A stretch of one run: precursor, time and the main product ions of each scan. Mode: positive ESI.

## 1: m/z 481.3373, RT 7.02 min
Top: 481.331 | Mid: 224.099 | Low: 133.105; 149.102; 149.138; 165.097; 187.043; 190.136; 205.129; 280.156; 317.250; 318.257; 348.216; 479.285

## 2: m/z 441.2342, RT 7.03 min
Top: 149.102; 165.096; 189.132 | High: 93.078; 95.089; 135.123; 147.122; 166.099; 185.138 | Mid: 107.092; 109.106; 119.091; 121.107; 144.086; 151.081; 159.119; 175.114; 189.095

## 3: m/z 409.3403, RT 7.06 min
Top: 123.050; 391.322 | High: 149.066; 163.082 | Mid: 95.094; 109.108; 119.090; 124.054; 135.123; 137.065; 137.134; 147.123; 148.067; 151.083; 175.152; 392.323

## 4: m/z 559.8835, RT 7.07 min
Top: 131.075; 526.345 | High: 526.847 | Mid: 103.081; 117.095; 132.079; 133.093; 175.140; 189.118; 201.097; 247.164; 259.142; 289.133; 491.307; 527.346; 542.329; 557.359; 558.283

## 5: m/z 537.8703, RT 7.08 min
Top: 131.076; 504.334 | High: 103.082; 132.108; 189.117; 504.827; 505.337 | Mid: 86.104; 115.081; 117.095; 132.080; 147.120; 175.137; 230.123; 385.213; 522.339; 535.313; 536.319

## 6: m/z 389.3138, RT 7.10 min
Top: 149.138; 371.299 | High: 107.091; 109.106; 119.091; 121.106; 133.107; 135.122; 147.122; 161.138; 173.138; 175.152; 201.168; 215.185; 321.260 | Mid: 105.077; 177.134; 187.155

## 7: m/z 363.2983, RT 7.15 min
Top: 123.050 | High: 149.065; 163.081 | Mid: 95.056; 95.090; 124.053; 137.066; 164.082; 177.094

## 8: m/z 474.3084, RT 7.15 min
Top: 474.301 | High: 438.290; 438.793 | Mid: 103.081; 131.075; 149.100; 165.098; 201.101; 230.125 | Low: 133.106; 135.122; 189.135; 191.113; 194.109; 205.123; 281.151; 403.228; 439.294

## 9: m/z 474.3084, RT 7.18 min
Top: 438.294; 438.798 | High: 131.076; 165.097; 201.101 | Mid: 95.091; 121.107; 147.123; 149.104; 151.074; 170.121; 181.086; 191.108; 203.105; 205.127; 219.138; 439.289; 472.339

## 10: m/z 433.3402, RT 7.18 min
Top: 255.216; 273.226 | High: 161.138; 415.324 | Mid: 109.107; 133.109; 135.123; 145.107; 147.122; 151.082; 159.123; 173.139; 256.219; 274.228; 357.283; 433.339 | Low: 215.179; 257.228

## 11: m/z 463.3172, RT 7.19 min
Top: 151.081 | Mid: 131.075; 152.085; 191.111 | Low: 81.075; 109.108; 147.124; 175.117; 273.172; 327.181; 425.342; 461.277

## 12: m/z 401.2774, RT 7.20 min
Top: 151.081 | High: 191.112 | Mid: 123.086; 135.122; 152.086; 177.098; 205.127 | Low: 95.093; 133.108; 149.138; 163.083; 165.095; 177.131; 189.096; 192.114; 195.144; 203.112; 263.207

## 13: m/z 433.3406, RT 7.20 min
Top: 255.215; 273.226 | High: 256.219; 274.228; 415.323 | Mid: 107.092; 135.122; 145.106; 147.122; 159.122; 161.137; 173.139; 215.184; 357.283; 413.349; 416.329; 433.340 | Low: 175.155

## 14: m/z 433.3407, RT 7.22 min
Top: 255.215; 273.225 | High: 161.137; 256.219; 274.229; 415.322 | Mid: 95.091; 121.107; 133.105; 135.123; 147.121; 159.122; 173.138; 357.282; 416.329 | Low: 145.106; 149.139; 201.168

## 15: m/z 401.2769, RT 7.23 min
Top: 151.081; 191.111 | Mid: 123.086; 152.084; 177.096; 192.113; 205.127 | Low: 93.076; 121.106; 123.124; 133.107; 135.122; 145.107; 149.139; 159.122; 189.095; 206.134; 257.230

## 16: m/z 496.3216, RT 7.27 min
Top: 155.015 | High: 165.096; 331.226; 480.352

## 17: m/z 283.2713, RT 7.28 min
Top: 81.077; 83.092; 93.076; 95.092; 97.108; 107.091; 109.107; 121.107; 135.123; 149.138; 177.169 | High: 69.077; 97.070; 111.087; 125.101; 139.116; 153.133; 163.154

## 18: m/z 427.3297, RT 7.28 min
Top: 151.081 | Mid: 135.085; 152.084; 175.117; 191.112; 205.127; 339.224; 357.234 | Low: 109.106; 121.107; 123.085; 133.106; 135.122; 153.132; 165.097; 177.095; 189.132; 203.185

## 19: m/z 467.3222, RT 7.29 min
Top: 467.315 | High: 317.249 | Mid: 318.252 | Low: 151.081; 193.126; 194.132; 295.174; 315.238; 317.192; 319.257; 465.300

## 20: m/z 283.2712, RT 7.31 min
Top: 81.077; 83.092; 93.076; 95.092; 97.071; 97.107; 107.092; 109.107; 121.107; 135.122; 149.138 | High: 69.077; 79.061; 111.086; 125.102; 139.117; 153.132; 163.153

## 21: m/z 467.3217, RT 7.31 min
Top: 467.316 | High: 317.249 | Mid: 318.251 | Low: 149.101; 151.080; 173.063; 193.129; 194.132; 261.191; 317.191; 319.258; 465.299

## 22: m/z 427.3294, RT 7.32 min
Top: 151.081 | High: 191.112 | Mid: 135.124; 152.084; 165.097; 177.096; 205.127; 339.226; 357.236 | Low: 95.092; 107.092; 109.107; 123.087; 123.123; 149.138; 192.114; 203.113; 375.246

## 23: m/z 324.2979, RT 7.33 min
Top: 81.077; 95.092; 109.107; 306.283 | High: 67.061; 79.061; 93.076; 105.076; 133.107; 307.268 | Mid: 62.068; 91.061; 107.091; 119.090; 121.107; 123.122; 135.123; 147.122

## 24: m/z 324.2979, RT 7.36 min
Top: 81.076; 95.091; 109.107; 306.284 | High: 62.068; 67.061; 79.060; 91.061; 93.076; 107.091; 121.107; 133.107; 307.271 | Mid: 105.076; 119.092; 123.122; 147.122; 186.226

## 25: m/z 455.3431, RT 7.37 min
Top: 455.337 | Mid: 115.042 | Low: 105.078; 109.107; 135.120; 147.120; 149.135; 151.073; 159.122; 165.094; 187.150; 363.289; 453.279

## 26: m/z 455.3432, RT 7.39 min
Top: 455.336 | Mid: 115.042 | Low: 107.092; 121.108; 135.120; 147.121; 149.140; 151.081; 161.136; 165.098; 189.169; 363.293; 364.295; 439.366

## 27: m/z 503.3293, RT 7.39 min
Top: 503.324 | High: 467.314 | Mid: 131.076; 467.812; 468.317; 501.387 | Low: 103.081; 117.097; 174.096; 230.126; 371.245; 385.231; 389.262; 429.286; 461.275; 487.328; 500.378; 501.348

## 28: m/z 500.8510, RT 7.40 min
Top: 467.313; 467.814 | High: 131.077 | Mid: 103.082; 117.096; 175.141; 179.147; 192.052; 230.120; 468.317; 498.363

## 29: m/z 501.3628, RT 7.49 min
Top: 501.357 | Mid: 467.318; 499.332; 499.378 | Low: 87.050; 99.090; 131.077; 467.812; 498.333; 498.363

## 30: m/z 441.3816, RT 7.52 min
Top: 95.092; 121.108; 133.107; 135.123; 147.122; 149.139; 161.138; 163.154; 175.153; 189.168; 203.184; 215.183; 229.199 | High: 109.107; 119.091; 159.123; 201.167; 423.365

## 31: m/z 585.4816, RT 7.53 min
Top: 279.236 | High: 261.225; 297.248 | Mid: 81.077; 95.092; 109.107; 123.122; 131.077; 135.123; 137.137; 147.124; 161.138; 235.210; 253.219; 280.242; 567.461; 583.359; 583.861

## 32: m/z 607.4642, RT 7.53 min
Top: 607.456 | High: 337.238 | Low: 131.076; 163.079; 165.096; 177.132; 207.108; 263.164; 280.243; 293.212; 306.083; 307.086; 337.176; 338.240; 355.246; 605.372; 605.430; 605.870

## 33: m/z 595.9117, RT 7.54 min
Top: 117.098; 131.075; 562.374; 562.870 | High: 103.081; 175.139; 462.267 | Mid: 59.057; 337.261; 338.263; 463.273; 563.376; 594.346

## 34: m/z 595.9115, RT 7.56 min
Top: 117.096; 131.076; 175.137 | High: 103.045; 151.081; 157.126; 233.179; 313.202; 337.258; 462.278; 477.278; 562.381; 562.877; 569.385 | Mid: 189.117; 291.226; 331.207

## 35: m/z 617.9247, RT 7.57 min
Top: 117.096; 175.138; 540.004 | High: 99.085; 103.045; 131.075; 137.114; 157.128; 405.212; 413.979; 463.254; 477.988; 521.294; 558.010; 579.333; 584.372; 614.415; 615.383

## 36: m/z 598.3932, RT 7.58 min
Top: 103.046; 117.097; 175.141; 595.292 | High: 99.086; 147.072; 157.126; 233.179; 361.189; 371.243; 419.227; 457.321; 462.276; 477.266; 535.310; 569.383; 593.348; 596.290

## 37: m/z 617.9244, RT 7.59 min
Top: 117.097; 175.138; 540.008 | High: 87.051; 99.088; 103.045; 131.078; 157.128; 233.179; 347.179; 455.997; 463.253; 521.303; 558.011; 579.338; 591.898; 614.412; 616.342

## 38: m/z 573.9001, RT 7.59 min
Top: 117.097; 175.139; 233.178 | High: 87.051; 99.087; 103.044; 131.077; 157.129; 491.282; 540.363 | Mid: 115.078; 118.100; 186.132; 313.200; 375.198; 433.245; 547.368; 549.324

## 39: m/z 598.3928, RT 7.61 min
Top: 99.086; 117.097; 157.128; 175.140; 233.180; 361.187; 419.230; 462.268; 477.273; 535.312; 569.384; 593.357; 595.298; 595.452 | High: 186.131; 371.243; 447.300; 596.297

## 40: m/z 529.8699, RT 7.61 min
Top: 496.334; 496.836 | High: 131.076 | Mid: 103.080; 175.138; 201.101; 389.252; 497.336; 527.330 | Low: 345.198; 447.287; 461.276; 505.335

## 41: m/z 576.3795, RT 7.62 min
Top: 99.086; 103.045; 108.093; 117.097; 157.127; 175.137; 276.070; 375.202; 491.285 | High: 87.050; 115.081; 161.087; 233.183; 313.205; 331.216; 389.251; 547.363; 549.328

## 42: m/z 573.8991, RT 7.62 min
Top: 117.097; 175.137; 276.068; 433.244 | High: 87.050; 103.046; 115.082; 157.127; 233.177; 313.199; 317.163; 375.204; 389.254; 447.296; 491.288; 547.870; 549.325; 570.382

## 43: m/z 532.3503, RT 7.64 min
Top: 532.345 | High: 496.336 | Mid: 131.076; 496.836 | Low: 175.136; 189.118; 345.191; 497.335; 497.839; 505.332

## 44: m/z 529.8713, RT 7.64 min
Top: 496.334 | High: 117.097; 131.077; 496.837 | Mid: 175.138; 189.117; 233.178; 385.226; 461.278; 497.349

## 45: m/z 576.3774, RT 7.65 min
Top: 576.370 | Mid: 276.069 | Low: 87.050; 103.044; 117.096; 118.101; 133.063; 157.130; 175.138; 233.179; 313.198; 317.168; 375.203; 389.249; 491.291; 547.377; 549.323; 550.334

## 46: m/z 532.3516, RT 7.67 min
Top: 532.345 | High: 496.331; 496.832 | Mid: 87.050; 117.098; 131.076; 497.334 | Low: 103.082; 133.094; 529.358

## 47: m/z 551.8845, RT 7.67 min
Top: 117.097; 157.125; 175.137; 233.179; 389.216; 389.251; 447.264; 525.351 | High: 115.970; 331.180; 525.861

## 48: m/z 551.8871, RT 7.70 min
Top: 117.096; 175.139; 389.216; 447.263; 505.299; 525.356 | High: 89.068; 115.081; 117.060; 233.177; 255.163; 331.210; 389.261; 487.291; 525.859

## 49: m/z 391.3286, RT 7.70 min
Top: 123.050 | High: 163.081 | Mid: 137.065; 149.065; 177.097 | Low: 124.051; 164.085

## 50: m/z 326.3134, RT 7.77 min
Top: 308.299; 309.284 | High: 83.092; 93.076; 95.091; 135.124; 326.310 | Mid: 62.068; 69.077; 79.061; 81.077; 97.072; 97.107; 107.092; 109.105; 121.108; 265.258; 310.285

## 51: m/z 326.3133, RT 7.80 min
Top: 308.298; 309.283 | High: 83.092; 95.091; 97.107; 109.108; 121.106; 135.123; 326.312 | Mid: 62.067; 69.077; 79.061; 81.076; 93.077; 107.091; 149.139; 247.244; 310.292

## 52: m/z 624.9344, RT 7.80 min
Top: 622.031 | Mid: 117.096; 175.137; 540.008; 593.346; 623.033 | Low: 103.043; 157.129; 233.182; 313.201; 348.293; 361.186; 389.252; 393.975; 455.988; 477.270; 477.992; 558.019

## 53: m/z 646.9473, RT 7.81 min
Top: 117.096; 175.138 | High: 99.085; 103.046; 233.180; 347.169; 463.260; 521.298; 637.381; 643.438 | Mid: 133.092; 157.124; 186.130; 291.223; 405.210; 471.388; 620.414; 643.924

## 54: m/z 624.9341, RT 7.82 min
Top: 622.030 | Mid: 117.097; 175.138; 477.992; 540.006; 623.032 | Low: 103.045; 186.128; 233.181; 313.202; 361.188; 419.226; 475.999; 477.266; 558.018; 593.357; 598.401; 621.423

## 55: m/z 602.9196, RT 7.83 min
Top: 117.097; 165.097; 175.138; 491.281 | High: 87.051; 103.045; 186.131; 233.178; 375.201; 389.256; 433.245; 549.332 | Mid: 99.086; 157.110; 161.087; 255.163; 447.289; 576.387

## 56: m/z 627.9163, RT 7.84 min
Top: 117.096; 175.138; 598.402 | High: 81.037; 99.087; 103.044; 147.070; 176.141; 361.188; 389.249; 419.227; 477.268; 535.315; 593.350; 598.902; 599.414; 625.331; 626.388

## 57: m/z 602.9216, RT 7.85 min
Top: 103.045; 117.097 | High: 87.050; 108.092; 115.082; 157.128; 165.098; 175.138; 313.204; 375.205; 433.241; 491.287; 549.329; 576.892 | Mid: 317.157; 331.213; 389.261; 447.300

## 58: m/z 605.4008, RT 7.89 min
Top: 103.046; 117.096; 157.111; 165.096; 175.136; 433.246 | High: 99.083; 109.108; 233.181; 255.169; 291.218; 576.379; 603.418

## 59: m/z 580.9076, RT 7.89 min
Top: 117.097 | High: 117.062; 157.107; 157.129; 175.138; 233.182; 331.180; 389.259; 554.375; 554.891; 563.341; 578.385 | Mid: 87.050; 99.085; 115.081; 234.181; 313.205; 389.214

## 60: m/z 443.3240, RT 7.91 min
Top: 151.081 | High: 149.102; 191.111; 205.127 | Mid: 121.107; 123.087; 152.085; 165.096; 177.097 | Low: 81.076; 95.093; 109.107; 145.108; 149.137; 159.123; 161.138; 189.098; 203.112

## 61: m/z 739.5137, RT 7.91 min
Top: 86.103; 263.143; 459.361 | High: 116.076; 120.087; 233.170; 460.363; 737.484 | Mid: 117.096; 261.163; 264.148; 336.295; 346.279; 364.288; 461.366; 477.370; 624.440; 737.985

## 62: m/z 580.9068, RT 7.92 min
Top: 117.097; 175.138; 389.218; 554.381 | High: 117.059; 131.076; 157.130; 233.179; 313.207; 447.256; 447.294; 505.296; 506.304; 563.339; 563.365 | Mid: 198.127; 313.164; 554.883

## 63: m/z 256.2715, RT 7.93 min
Top: 256.268 | Mid: 88.082; 102.097; 116.113 | Low: 74.067; 83.093; 89.088; 93.077; 97.072; 100.084; 123.123; 125.102; 130.129; 144.144; 172.176; 186.190

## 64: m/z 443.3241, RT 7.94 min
Top: 151.080 | High: 191.112; 205.127 | Mid: 149.102; 152.084; 165.096; 177.094; 190.092; 192.116; 206.129 | Low: 95.091; 109.107; 123.088; 149.137; 163.153; 189.095; 203.112; 443.323

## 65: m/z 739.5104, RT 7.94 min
Top: 86.103; 116.076; 120.087; 263.142; 459.360; 737.488; 737.988 | High: 233.171; 346.277; 460.364 | Mid: 108.092; 117.097; 121.090; 175.138; 261.164; 264.147; 364.288; 477.371

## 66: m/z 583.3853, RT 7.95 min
Top: 583.378 | Mid: 117.097; 554.877 | Low: 99.087; 117.059; 157.129; 175.139; 255.165; 313.204; 331.215; 371.245; 389.221; 447.260; 487.328; 505.300; 506.317; 554.375; 563.350

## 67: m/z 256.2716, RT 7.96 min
Top: 256.268 | Mid: 88.082; 102.098; 116.114 | Low: 74.059; 130.127; 158.160

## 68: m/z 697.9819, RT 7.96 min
Top: 108.090; 117.098; 157.109; 175.140; 233.181 | High: 99.087; 103.045; 115.081; 133.093; 137.112; 163.104; 255.158; 313.201; 333.159; 391.202; 507.278; 623.356; 694.454

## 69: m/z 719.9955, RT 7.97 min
Top: 117.098; 175.138; 716.473 | High: 133.090; 157.128; 233.177; 716.975 | Mid: 87.051; 89.068; 99.087; 103.047; 131.075; 306.281; 307.289; 308.300; 609.351; 715.983; 717.485

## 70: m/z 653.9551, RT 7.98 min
Top: 117.097; 175.137 | High: 99.088; 103.045; 131.075; 157.128; 205.112; 313.200; 535.305 | Mid: 87.049; 147.076; 233.181; 389.250; 447.285; 477.269; 545.367; 620.409; 651.405

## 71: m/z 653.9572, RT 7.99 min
Top: 117.096; 175.139 | High: 87.051; 103.044; 108.090; 131.077; 147.073; 157.128; 186.130; 233.180; 255.162; 313.199; 419.229; 593.348; 651.385 | Mid: 291.220; 371.241; 389.250

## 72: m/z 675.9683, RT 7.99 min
Top: 117.096 | High: 99.086; 103.045; 108.092; 115.082; 133.091; 157.128; 175.138; 186.130; 233.180; 313.200; 389.251; 405.212; 463.250; 579.342; 637.379 | Mid: 347.167; 521.299

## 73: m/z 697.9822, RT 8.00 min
Top: 117.095; 175.139; 233.179; 694.467 | High: 99.086; 157.126; 623.365; 694.970 | Mid: 87.051; 115.083; 176.140; 333.151; 389.257; 391.203; 507.279; 565.308; 681.400; 695.473

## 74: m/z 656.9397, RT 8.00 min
Top: 117.098; 175.139; 233.177 | High: 87.051; 99.086; 103.045; 115.081; 157.126; 186.130; 205.111; 361.182; 371.242; 389.255; 419.228; 477.270; 535.306; 593.355; 651.396

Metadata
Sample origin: Mus musculus
Acquired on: impact
Extract: 50% methanol
Material: feces
Health: healthy
Latitude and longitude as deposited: 32.84 N, 117.26 W
Time: day 64 post-infection
Treatment: uninfected control
Method: LC-MS C18 positive ESI, maXis Impact
Infection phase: post
